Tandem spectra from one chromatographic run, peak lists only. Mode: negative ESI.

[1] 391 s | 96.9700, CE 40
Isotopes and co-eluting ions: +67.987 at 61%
[78.9591,1000]
[96.9700,207]

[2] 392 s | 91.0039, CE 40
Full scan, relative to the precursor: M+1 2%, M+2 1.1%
[52.8408,126]
[58.7948,124]
[78.0746,146]
[89.0247,1000]

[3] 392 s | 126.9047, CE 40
[82.9896,213]
[83.0504,28]
[84.9853,58]
[98.9848,8]
[126.9048,1000]

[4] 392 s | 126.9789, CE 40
[80.9939,28]
[82.9896,1000]
[83.0502,153]
[84.9853,551]
[126.9790,137]

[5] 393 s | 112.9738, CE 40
[68.9956,1000]
[84.9908,115]

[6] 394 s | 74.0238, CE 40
[56.0129,70]
[72.0082,15]
[72.0171,90]
[74.0238,1000]

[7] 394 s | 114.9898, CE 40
[68.9956,1000]
[69.9989,28]
[72.0453,22]
[84.9909,73]
[98.0250,29]
[99.9263,37]
[112.9858,63]

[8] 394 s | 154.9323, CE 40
[57.9753,23]
[64.9986,33]
[66.9943,247]
[108.9888,70]
[110.9844,1000]

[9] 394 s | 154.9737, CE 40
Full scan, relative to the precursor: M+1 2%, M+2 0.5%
[57.9752,22]
[64.9985,30]
[66.9943,256]
[89.0247,31]
[108.9888,62]
[110.9844,1000]
[154.9738,79]

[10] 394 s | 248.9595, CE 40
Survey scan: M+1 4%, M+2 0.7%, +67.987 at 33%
[68.9957,22]
[78.9592,25]
[112.9857,1000]
[136.9317,23]
[150.9534,39]

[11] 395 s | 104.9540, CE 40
[61.9882,92]
[87.9256,330]
[102.9761,1000]

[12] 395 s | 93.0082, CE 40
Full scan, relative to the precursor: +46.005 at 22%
[52.8576,814]
[55.3458,964]
[65.9986,1000]

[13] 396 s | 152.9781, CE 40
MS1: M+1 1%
[64.9986,95]
[66.9943,256]
[108.9887,288]
[110.9844,1000]

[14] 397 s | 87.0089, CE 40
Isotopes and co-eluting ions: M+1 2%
[50.4678,88]
[69.8620,112]
[81.4697,123]
[87.0088,1000]

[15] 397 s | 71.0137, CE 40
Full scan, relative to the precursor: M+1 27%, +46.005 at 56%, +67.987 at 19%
[53.0030,35]
[54.0063,9]
[68.9953,30]
[68.9985,11]
[71.0137,1000]

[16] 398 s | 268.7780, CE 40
[79.9573,59]
[126.9047,1000]
[155.0939,27]
[156.0972,48]
[200.0831,22]
[201.0889,563]
[202.0904,65]
[268.7784,194]

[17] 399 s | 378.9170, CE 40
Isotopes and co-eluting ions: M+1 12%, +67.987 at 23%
[78.9592,59]
[146.9608,593]
[174.9557,1000]
[175.9585,33]

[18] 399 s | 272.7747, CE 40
[126.9047,1000]
[203.0851,24]
[243.0547,193]
[244.0575,21]
[270.7770,187]
[271.0490,29]
[272.7753,189]

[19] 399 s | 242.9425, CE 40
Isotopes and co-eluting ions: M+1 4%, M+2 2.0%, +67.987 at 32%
[118.9660,72]
[146.9608,1000]
[147.9643,26]
[174.9556,216]
[189.0080,23]

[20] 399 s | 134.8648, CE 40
[68.9956,53]
[92.0258,10]
[92.0509,181]
[105.9606,8]
[107.0366,13]
[112.9855,11]
[132.8676,265]
[134.8651,1000]

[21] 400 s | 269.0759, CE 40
[79.9574,40]
[126.9047,1000]
[155.0935,62]
[156.0971,119]
[201.0889,289]
[202.0899,27]
[243.0541,69]

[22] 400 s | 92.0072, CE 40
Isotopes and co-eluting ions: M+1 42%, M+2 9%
[71.3854,895]
[72.9757,923]
[77.7442,891]
[80.6282,1000]
[87.3119,881]

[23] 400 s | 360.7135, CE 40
[74.0245,190]
[126.9048,1000]
[146.9609,39]
[173.0812,37]
[174.9558,43]
[349.2906,23]
[360.7135,165]

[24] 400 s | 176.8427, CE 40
[118.9659,463]
[146.9608,1000]
[147.9644,46]
[176.8428,338]

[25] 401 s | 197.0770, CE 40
[68.9956,22]
[97.0676,100]
[98.0708,245]
[99.0775,152]
[103.9769,26]
[110.9432,39]
[123.0766,25]
[124.0889,68]
[125.0923,214]
[126.0954,20]
[133.0671,23]
[134.0703,63]
[151.0805,103]
[152.0834,356]
[153.0871,1000]
[154.0904,229]

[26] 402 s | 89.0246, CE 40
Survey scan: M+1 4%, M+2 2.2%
[52.0838,30]
[54.3253,32]
[56.1002,34]
[87.0091,54]
[89.0247,1000]

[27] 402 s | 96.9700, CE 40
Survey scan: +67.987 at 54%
[78.9591,1000]
[96.9700,199]

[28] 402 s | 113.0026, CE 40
[68.9956,1000]
[84.9908,101]
[113.0028,21]

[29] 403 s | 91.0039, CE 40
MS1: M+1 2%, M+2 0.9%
[51.3176,101]
[53.7499,90]
[62.3882,101]
[62.6765,115]
[66.8854,101]
[68.3325,122]
[82.6840,105]
[87.3107,128]
[89.0248,1000]

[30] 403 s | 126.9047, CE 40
[82.9896,184]
[83.0504,38]
[84.9853,57]
[98.9848,5]
[126.9047,1000]

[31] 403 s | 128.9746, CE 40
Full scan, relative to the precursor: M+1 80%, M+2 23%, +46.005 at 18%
[61.9881,1000]
[82.9895,246]
[83.0503,23]
[84.9853,920]
[85.0295,26]
[86.0613,27]
[102.9892,56]
[111.0450,23]
[126.9048,945]
[128.9747,171]

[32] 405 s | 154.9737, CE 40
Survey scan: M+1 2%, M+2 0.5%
[64.9987,32]
[66.9943,251]
[89.0247,22]
[108.9886,65]
[110.9844,1000]
[154.9736,82]

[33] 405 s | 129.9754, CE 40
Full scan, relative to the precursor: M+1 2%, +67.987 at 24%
[59.0136,49]
[61.9881,1000]
[84.9853,829]
[85.0299,21]
[85.0662,46]
[87.0453,104]
[102.0465,51]
[102.9893,133]
[128.0350,45]

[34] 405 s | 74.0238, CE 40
[55.0097,11]
[56.0131,46]
[72.0082,15]
[72.0171,73]
[74.0238,1000]

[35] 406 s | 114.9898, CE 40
[68.9955,1000]
[69.9989,29]
[71.0501,22]
[72.0453,27]
[84.9909,86]
[98.0253,38]
[99.9263,48]
[102.9890,33]
[112.9857,80]

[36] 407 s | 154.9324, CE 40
[57.9755,21]
[64.9986,34]
[66.9943,279]
[108.9888,66]
[110.9844,1000]

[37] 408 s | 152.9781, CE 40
[64.9986,73]
[66.9943,217]
[108.9888,259]
[110.9844,1000]

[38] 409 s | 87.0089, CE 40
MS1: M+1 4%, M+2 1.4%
[60.3002,100]
[62.8042,115]
[87.0090,1000]

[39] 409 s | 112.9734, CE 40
[68.9955,1000]
[84.9909,59]

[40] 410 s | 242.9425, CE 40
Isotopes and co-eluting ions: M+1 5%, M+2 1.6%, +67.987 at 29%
[118.9659,63]
[146.9609,1000]
[147.9643,26]
[174.9556,202]
[189.0077,20]

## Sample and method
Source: Caenorhabditis elegans
Treatment: heat shock
Method: negative mode
Fraction: 4-4.5 min
Sample: fractionation: fraction 4-4.5 min
Project: Heatshock response of C. elegans using IROA (II)
